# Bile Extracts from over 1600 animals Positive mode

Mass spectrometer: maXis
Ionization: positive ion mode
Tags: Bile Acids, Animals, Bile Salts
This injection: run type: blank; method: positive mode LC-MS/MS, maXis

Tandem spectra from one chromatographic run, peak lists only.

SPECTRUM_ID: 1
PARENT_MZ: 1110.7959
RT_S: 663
    (430.9111,100)
    (226.9510,85)
    (362.9248,75)
    (498.8971,56)
    (566.8782,28)
    (702.8402,21)
    (294.9344,18)
    (634.8649,14)
    (270.9924,11)
    (770.8473,10)
    (498.8468,9)
    (567.8875,8)
    (703.8743,7)
    (158.9683,7)
    (431.9003,7)
    (838.8254,7)
    (702.7799,7)
    (838.8683,6)

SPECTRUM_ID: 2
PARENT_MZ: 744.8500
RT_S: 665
    (200.9510,100)
    (270.9747,65)
    (226.9526,58)
    (135.0043,35)
    (336.9221,25)
    (158.9655,19)
    (404.9049,14)
    (362.9068,9)
    (268.9338,9)
    (176.0586,9)
    (474.9286,8)
    (134.0183,7)
    (216.9245,7)
    (132.9891,7)
    (271.9841,7)
    (244.9849,6)
    (338.9420,5)
    (241.0614,5)

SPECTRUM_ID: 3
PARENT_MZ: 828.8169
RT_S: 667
    (226.9511,100)
    (352.8954,27)
    (216.9180,22)
    (420.8765,19)
    (362.9250,16)
    (158.9634,14)
    (218.9177,14)
    (270.9460,11)
    (135.0018,10)
    (200.9577,9)
    (227.9598,9)
    (200.9307,8)
    (649.5146,7)
    (270.9751,7)
    (422.8580,7)
    (294.9421,6)
    (430.9176,6)
    (420.9704,6)

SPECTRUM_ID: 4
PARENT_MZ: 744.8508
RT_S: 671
    (200.9520,100)
    (226.9509,59)
    (270.9758,56)
    (135.0025,35)
    (336.9290,22)
    (406.9564,13)
    (404.9171,11)
    (158.9693,9)
    (269.9957,7)
    (132.9920,6)
    (474.9289,6)
    (380.9546,5)
    (338.9624,5)
    (97.1025,5)
    (227.9653,5)
    (306.9236,4)
    (202.9819,4)
    (337.0269,4)

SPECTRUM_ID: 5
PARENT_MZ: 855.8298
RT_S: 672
    (226.9501,100)
    (243.9434,20)
    (362.9264,16)
    (158.9687,16)
    (430.9161,14)
    (175.0328,12)
    (270.9693,12)
    (447.8728,12)
    (312.0466,11)
    (311.9418,9)
    (200.9515,9)
    (243.9178,9)
    (216.9227,9)
    (312.9923,9)
    (362.8833,8)
    (336.9202,7)
    (314.0190,7)
    (294.9498,7)

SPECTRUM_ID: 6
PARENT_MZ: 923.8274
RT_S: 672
    (226.9509,100)
    (158.9650,32)
    (498.9006,27)
    (362.9201,22)
    (430.9127,20)
    (447.8928,13)
    (270.9789,13)
    (243.9363,11)
    (200.9554,11)
    (311.9281,11)
    (294.9355,10)
    (378.8917,9)
    (336.9285,8)
    (379.9174,8)
    (437.1843,8)
    (310.9874,7)
    (313.0439,7)
    (244.9743,6)

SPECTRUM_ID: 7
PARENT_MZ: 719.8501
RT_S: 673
    (226.9498,100)
    (243.9456,35)
    (158.9606,29)
    (200.9486,18)
    (242.9300,12)
    (176.0397,12)
    (270.9754,11)
    (135.0054,11)
    (107.9638,10)
    (176.0706,10)
    (244.9449,9)
    (174.9540,8)
    (298.0307,8)
    (226.9059,7)
    (226.8864,7)
    (380.0523,7)
    (175.0386,6)
    (268.9987,6)

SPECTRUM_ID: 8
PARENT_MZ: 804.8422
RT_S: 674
    (226.9504,100)
    (362.9232,27)
    (430.9111,25)
    (294.9413,16)
    (270.9791,10)
    (362.8795,10)
    (226.9062,9)
    (158.9684,7)
    (158.9503,7)
    (146.9860,6)
    (498.8925,6)
    (243.9409,5)
    (702.8375,5)
    (396.9091,4)
    (227.9520,4)

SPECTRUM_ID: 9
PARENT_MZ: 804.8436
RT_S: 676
    (226.9531,100)
    (362.9275,27)
    (158.9662,22)
    (749.4957,18)
    (430.9150,16)
    (294.9414,14)
    (226.9010,11)
    (625.4868,10)
    (498.8981,10)
    (184.0691,8)
    (447.8767,7)
    (801.3943,7)
    (243.9453,7)
    (634.8989,7)
    (146.9785,6)
    (200.9550,6)
    (400.9923,6)
    (530.8281,6)

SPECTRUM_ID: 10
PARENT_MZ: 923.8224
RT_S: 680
    (226.9507,100)
    (430.9156,19)
    (294.9341,17)
    (447.9073,14)
    (362.9301,14)
    (158.9634,14)
    (270.9752,11)
    (380.9517,10)
    (243.9442,10)
    (447.8679,9)
    (146.9812,9)
    (200.9555,8)
    (243.9225,8)
    (336.9366,7)
    (312.0320,7)
    (311.9325,6)
    (446.9009,6)
    (583.8891,6)

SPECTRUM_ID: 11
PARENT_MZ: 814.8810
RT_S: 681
    (270.9761,100)
    (226.9524,72)
    (200.9533,43)
    (135.0014,23)
    (294.9415,16)
    (336.9294,16)
    (362.9278,16)
    (269.9892,15)
    (158.9613,15)
    (474.9323,12)
    (184.0666,12)
    (406.9569,11)
    (430.9098,11)
    (338.9587,9)
    (404.9059,8)
    (566.8831,7)
    (146.9859,7)
    (271.9724,6)

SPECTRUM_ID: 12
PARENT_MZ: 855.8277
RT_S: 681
    (226.9507,100)
    (362.9248,31)
    (158.9660,29)
    (243.9329,20)
    (379.9130,18)
    (312.0291,14)
    (294.9329,13)
    (146.9802,13)
    (216.9222,11)
    (200.9578,9)
    (227.9549,9)
    (447.8814,8)
    (310.9256,7)
    (177.0034,7)
    (498.9049,7)
    (375.9982,6)
    (311.9310,6)
    (336.9264,6)

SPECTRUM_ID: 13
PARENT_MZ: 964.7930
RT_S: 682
    (226.9510,100)
    (362.9254,22)
    (430.9111,22)
    (200.9554,21)
    (158.9641,18)
    (294.9405,16)
    (352.9028,13)
    (135.0068,11)
    (474.9227,7)
    (488.8714,7)
    (404.9215,7)
    (218.9216,6)
    (422.8877,6)
    (336.9458,6)
    (162.0491,6)
    (270.9783,6)
    (227.9555,6)
    (428.0066,6)

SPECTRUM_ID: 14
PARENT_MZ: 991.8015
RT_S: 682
    (226.9499,100)
    (430.9196,29)
    (362.9284,25)
    (158.9594,21)
    (447.9052,21)
    (447.8809,17)
    (270.9748,15)
    (243.9445,13)
    (448.9463,11)
    (336.9304,10)
    (314.9888,9)
    (162.0557,9)
    (200.9496,9)
    (430.8791,9)
    (634.8838,8)
    (380.9374,8)
    (566.8977,8)
    (583.8815,8)

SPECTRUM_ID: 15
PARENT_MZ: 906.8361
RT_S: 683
    (226.9511,100)
    (362.9237,36)
    (430.9113,30)
    (294.9359,12)
    (158.9636,11)
    (498.8862,6)
    (566.8782,5)

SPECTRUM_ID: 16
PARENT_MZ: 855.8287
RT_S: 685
    (226.9515,100)
    (158.9651,17)
    (379.9243,15)
    (430.8914,13)
    (270.9796,12)
    (312.0455,12)
    (243.9348,11)
    (362.8920,8)
    (244.9888,8)
    (146.9822,8)
    (200.9505,8)
    (175.0357,8)
    (226.8958,7)
    (363.9121,7)
    (362.9248,6)
    (294.9404,6)
    (314.9996,6)
    (311.9372,5)

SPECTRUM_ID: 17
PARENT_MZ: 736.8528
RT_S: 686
    (226.9493,100)
    (158.9651,19)
    (362.9315,18)
    (430.9134,15)
    (270.9680,7)
    (294.9382,7)

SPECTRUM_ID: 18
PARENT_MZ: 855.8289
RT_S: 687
    (226.9508,100)
    (158.9628,31)
    (362.9285,24)
    (243.9438,21)
    (447.8935,17)
    (379.9200,15)
    (430.9249,14)
    (312.0316,13)
    (447.8533,11)
    (176.0677,8)
    (135.0069,8)
    (270.9714,8)
    (336.9279,7)
    (311.0060,7)
    (243.1029,6)
    (515.9795,6)
    (330.0314,6)
    (338.9588,6)

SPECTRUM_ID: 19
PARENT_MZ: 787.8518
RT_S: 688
    (226.9501,100)
    (184.0727,66)
    (243.9369,21)
    (158.9583,20)
    (362.9206,17)
    (176.0711,15)
    (200.9566,14)
    (312.0330,11)
    (430.9184,10)
    (498.9004,10)
    (270.9730,9)
    (379.8916,9)
    (227.9482,7)
    (244.9578,7)
    (380.9453,6)
    (635.0380,6)
    (146.9796,6)
    (310.9845,6)

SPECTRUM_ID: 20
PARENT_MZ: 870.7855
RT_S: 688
    (226.9502,100)
    (430.9111,28)
    (158.9635,26)
    (362.9255,16)
    (135.0034,13)
    (420.8242,6)
    (228.9577,6)
    (362.8745,6)
    (176.0556,6)
    (328.9850,6)
    (200.9543,6)
    (566.9006,5)
    (465.2153,5)
    (498.8982,5)
    (327.2139,5)
    (392.8830,5)
    (430.8463,5)
    (623.5003,5)

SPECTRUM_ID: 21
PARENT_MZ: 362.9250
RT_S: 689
    (158.9654,100)
    (226.9441,22)
    (361.1422,16)
    (176.9830,6)
    (314.0716,5)
    (361.3265,5)

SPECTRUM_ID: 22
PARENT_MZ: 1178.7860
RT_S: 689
    (430.9113,100)
    (226.9511,80)
    (566.8917,40)
    (362.9251,38)
    (498.9069,37)
    (634.8769,34)
    (702.8605,21)
    (158.9664,14)
    (770.8499,14)
    (838.8443,11)
    (782.5721,10)
    (499.9101,9)
    (431.9258,8)
    (294.9283,8)
    (270.9797,8)
    (227.9586,7)
    (363.9287,7)
    (430.8307,7)

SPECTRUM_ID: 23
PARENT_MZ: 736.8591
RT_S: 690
    (226.9516,100)
    (362.9275,17)
    (158.9655,12)
    (294.9379,11)
    (670.6102,9)
    (430.9082,8)
    (227.9570,7)
    (200.9452,6)
    (228.9576,5)
    (671.6284,5)
    (270.9659,4)

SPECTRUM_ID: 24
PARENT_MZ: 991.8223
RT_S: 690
    (226.9503,100)
    (362.9296,34)
    (158.9649,18)
    (430.8821,16)
    (430.9134,14)
    (447.9070,13)
    (379.9128,10)
    (498.8990,10)
    (270.9756,9)
    (227.9554,7)
    (294.9391,7)
    (787.7880,7)
    (448.9469,6)
    (135.0146,6)
    (447.8690,6)
    (312.0320,6)
    (243.9591,5)
    (362.8271,5)

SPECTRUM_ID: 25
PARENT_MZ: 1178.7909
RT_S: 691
    (430.9130,100)
    (226.9488,93)
    (498.8975,54)
    (566.8864,52)
    (634.8741,36)
    (362.9185,29)
    (702.8719,28)
    (770.8406,23)
    (294.9405,21)
    (431.9179,17)
    (499.9077,14)
    (158.9641,12)
    (567.8887,9)
    (838.8051,8)
    (227.9463,8)
    (838.8444,8)
    (270.9768,8)
    (703.8674,7)

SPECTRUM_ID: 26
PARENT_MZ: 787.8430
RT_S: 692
    (184.0706,100)
    (226.9512,85)
    (243.9414,29)
    (158.9643,23)
    (270.9736,16)
    (362.9259,14)
    (135.0051,11)
    (176.0587,11)
    (244.9592,9)
    (311.0060,9)
    (294.9260,9)
    (336.9296,9)
    (315.0071,8)
    (312.0484,7)
    (379.9132,7)
    (200.9529,6)
    (313.0229,6)
    (450.9750,5)

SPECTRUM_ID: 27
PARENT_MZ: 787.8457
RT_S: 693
    (226.9510,100)
    (184.0737,83)
    (158.9618,34)
    (243.9379,33)
    (362.9304,17)
    (270.9810,14)
    (200.9514,13)
    (312.0293,13)
    (312.0533,13)
    (227.9599,12)
    (135.0039,12)
    (336.9240,10)
    (448.9476,9)
    (216.9199,9)
    (376.9493,8)
    (146.9835,8)
    (311.9248,7)
    (396.0003,7)

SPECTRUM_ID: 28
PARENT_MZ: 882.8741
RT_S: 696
    (226.9500,100)
    (270.9763,74)
    (158.9666,31)
    (336.9217,28)
    (200.9494,24)
    (474.9305,16)
    (135.0028,15)
    (338.9654,14)
    (294.9416,13)
    (362.9263,12)
    (498.9018,12)
    (430.8737,12)
    (430.9076,12)
    (406.9560,12)
    (542.9291,11)
    (271.9832,11)
    (472.9190,10)
    (268.9368,10)

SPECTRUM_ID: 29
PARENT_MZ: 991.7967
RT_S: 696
    (226.9491,100)
    (430.9030,37)
    (362.9353,21)
    (158.9623,20)
    (447.9040,16)
    (294.9393,13)
    (176.0654,12)
    (498.8786,10)
    (336.9297,9)
    (314.9888,8)
    (652.8588,8)
    (379.9109,8)
    (311.9156,7)
    (582.8859,7)
    (472.8987,7)
    (352.9071,7)
    (135.0055,7)
    (421.2374,6)

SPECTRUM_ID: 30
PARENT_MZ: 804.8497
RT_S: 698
    (226.9502,100)
    (362.9245,37)
    (430.9181,23)
    (158.9659,12)
    (200.9507,10)
    (294.9411,9)
    (498.8969,7)
    (270.9620,7)
    (625.5226,7)
    (702.8364,5)
    (747.4872,5)
    (243.9424,5)
    (766.8512,5)
    (802.7209,5)
    (749.5018,4)
